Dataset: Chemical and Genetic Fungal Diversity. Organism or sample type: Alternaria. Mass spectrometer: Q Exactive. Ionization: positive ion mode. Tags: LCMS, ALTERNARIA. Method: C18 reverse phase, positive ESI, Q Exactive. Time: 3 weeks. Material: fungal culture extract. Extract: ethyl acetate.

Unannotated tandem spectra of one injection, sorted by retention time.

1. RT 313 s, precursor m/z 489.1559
336.0037(22) 345.0163(10) 350.0552(4) 374.0556(6) 392.0661(100) 393.0690(12) 448.1286(72) 449.1318(10)

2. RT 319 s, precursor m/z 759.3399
259.1003(16) 277.1111(40) 295.1216(14) 300.1269(7) 353.1421(6) 399.1475(35) 417.1583(100) 418.1617(13) 440.1741(24) 759.3398(61)

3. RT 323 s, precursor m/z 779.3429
229.0673(25) 275.0725(14) 277.0884(63) 295.0989(22) 309.0783(44) 371.1302(19) 417.1356(100) 418.1388(18) 435.1460(32) 779.3433(37)

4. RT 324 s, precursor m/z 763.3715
261.1154(10) 279.1267(87) 297.1372(29) 302.1427(12) 401.1634(49) 417.1349(15) 419.1739(100) 420.1774(14) 442.1899(24) 763.3699(63)

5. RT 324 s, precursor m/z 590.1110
215.0703(100) 227.0340(10) 259.0603(52) 273.0756(9) 312.0323(9) 314.0480(51) 332.0586(36) 358.0379(12) 376.0483(23) 548.2913(9)

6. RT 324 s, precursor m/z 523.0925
345.0051(5) 362.0080(13) 363.0150(5) 397.0247(4) 411.0145(8) 428.0187(4) 466.0213(5) 467.0296(59) 468.0323(8) 523.0924(100)

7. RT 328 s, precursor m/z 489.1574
336.0037(22) 345.0164(10) 350.0554(4) 374.0557(6) 392.0661(100) 393.0690(12) 448.1286(77) 449.1317(12)

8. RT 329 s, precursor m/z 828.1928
546.1188(100) 547.1243(38) 549.1059(21) 720.1853(22) 748.1795(26) 792.1699(47) 810.1796(59) 811.1853(25) 813.1674(26) 828.1913(77)

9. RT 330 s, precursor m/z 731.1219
190.0626(20) 191.0704(37) 276.0326(100) 300.0326(69) 318.0430(83) 339.0500(34) 582.0483(25) 597.0723(34) 612.0953(43) 630.1062(29)

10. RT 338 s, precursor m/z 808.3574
336.0037(12) 390.0637(12) 392.0664(95) 393.0691(13) 406.0943(39) 431.1509(13) 448.1289(79) 449.1279(12) 611.2531(100) 612.2563(24)

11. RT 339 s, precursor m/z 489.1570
336.0035(22) 345.0162(10) 374.0555(6) 392.0659(100) 393.0687(12) 448.1284(74) 449.1315(11)

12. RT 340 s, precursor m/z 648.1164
299.0548(100) 312.0323(17) 314.0480(18) 317.0653(16) 358.0377(32) 376.0482(57) 393.0690(19) 394.0710(21) 450.1339(23) 630.1054(24)

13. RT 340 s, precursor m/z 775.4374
177.0522(14) 245.1511(20) 399.2137(100) 400.2172(14)

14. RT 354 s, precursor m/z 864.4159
60.0446(50) 282.2790(17) 300.2894(21) 318.2999(100) 319.3034(9) 392.0659(7) 448.1289(7) 449.1320(4)

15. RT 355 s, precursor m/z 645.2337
336.0037(14) 345.0161(5) 392.0661(92) 393.0690(10) 448.1287(100) 449.1317(12)

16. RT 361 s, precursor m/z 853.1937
191.0341(62) 243.0652(27) 257.0443(23) 273.0758(100) 337.0708(40) 449.1324(28) 483.1077(27) 501.1176(27) 527.0976(23) 545.1085(40)

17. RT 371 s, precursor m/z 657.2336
336.0038(14) 345.0165(6) 392.0663(98) 393.0692(11) 448.1289(100) 449.1320(13) 460.1291(6) 657.2340(4)

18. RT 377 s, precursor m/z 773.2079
215.0703(8) 463.1046(6) 478.1284(6) 506.1235(100) 507.1275(22) 524.1342(30) 525.1380(6) 737.1882(6) 755.1984(12) 773.2094(12)

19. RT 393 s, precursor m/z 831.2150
463.1042(7) 506.1233(100) 507.1295(46) 508.1372(8) 524.1339(24) 525.1404(10) 777.1816(8) 795.1915(12) 813.2033(18) 831.2146(12)

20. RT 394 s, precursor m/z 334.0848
158.9739(9) 252.0312(6) 257.0809(19) 270.0424(61) 288.0529(61) 289.0553(6) 293.0583(100) 294.0609(9) 311.0688(22) 334.0847(45)

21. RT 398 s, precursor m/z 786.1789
205.0496(15) 217.0496(23) 233.0445(16) 261.0394(20) 506.1233(32) 507.1309(100) 508.1357(22) 652.1963(16) 680.1904(42) 768.1698(18)

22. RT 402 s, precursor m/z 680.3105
364.0714(14) 412.1569(38) 421.1416(14) 438.1440(20) 465.1318(100) 466.1351(13) 609.2612(81) 610.2649(18) 637.2930(22) 680.3093(35)

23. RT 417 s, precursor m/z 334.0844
158.9740(8) 252.0313(6) 257.0808(24) 270.0423(62) 288.0529(63) 289.0551(6) 293.0582(100) 294.0612(9) 311.0688(23) 334.0847(49)

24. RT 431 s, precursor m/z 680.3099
364.0717(13) 412.1567(35) 421.1414(12) 438.1443(25) 465.1317(100) 466.1349(12) 609.2612(78) 610.2639(16) 637.2927(26) 680.3099(40)

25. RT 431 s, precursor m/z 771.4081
281.0583(15) 336.0037(15) 351.0994(7) 377.2012(11) 392.0663(100) 393.0692(12) 448.1290(84) 449.1324(13) 574.3061(55) 575.3091(10)

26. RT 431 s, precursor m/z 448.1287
336.0040(25) 345.0166(11) 350.0555(5) 374.0564(6) 387.2700(5) 392.0666(100) 393.0694(13) 407.2555(52) 408.2588(4) 448.1292(52)

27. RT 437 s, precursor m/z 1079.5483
412.1566(34) 438.1440(18) 440.1886(12) 465.1317(85) 483.2058(11) 609.2610(100) 610.2640(19) 637.2932(30) 680.3104(93) 681.3138(22)

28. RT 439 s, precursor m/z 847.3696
201.1639(10) 336.0040(15) 345.0169(6) 392.0664(100) 393.0691(12) 432.0974(15) 448.1290(86) 449.1331(16) 476.1238(24) 606.2392(9)

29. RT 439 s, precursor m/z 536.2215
408.1256(23) 409.1379(4) 410.1413(54) 411.1446(8) 451.1687(7) 454.1675(100) 455.1706(15) 472.1780(6) 495.1947(30) 496.1984(5)

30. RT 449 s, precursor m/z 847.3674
201.1638(13) 336.0040(14) 392.0661(100) 393.0688(11) 432.0971(17) 448.1288(95) 449.1330(16) 476.1237(33) 606.2383(15) 650.2642(9)
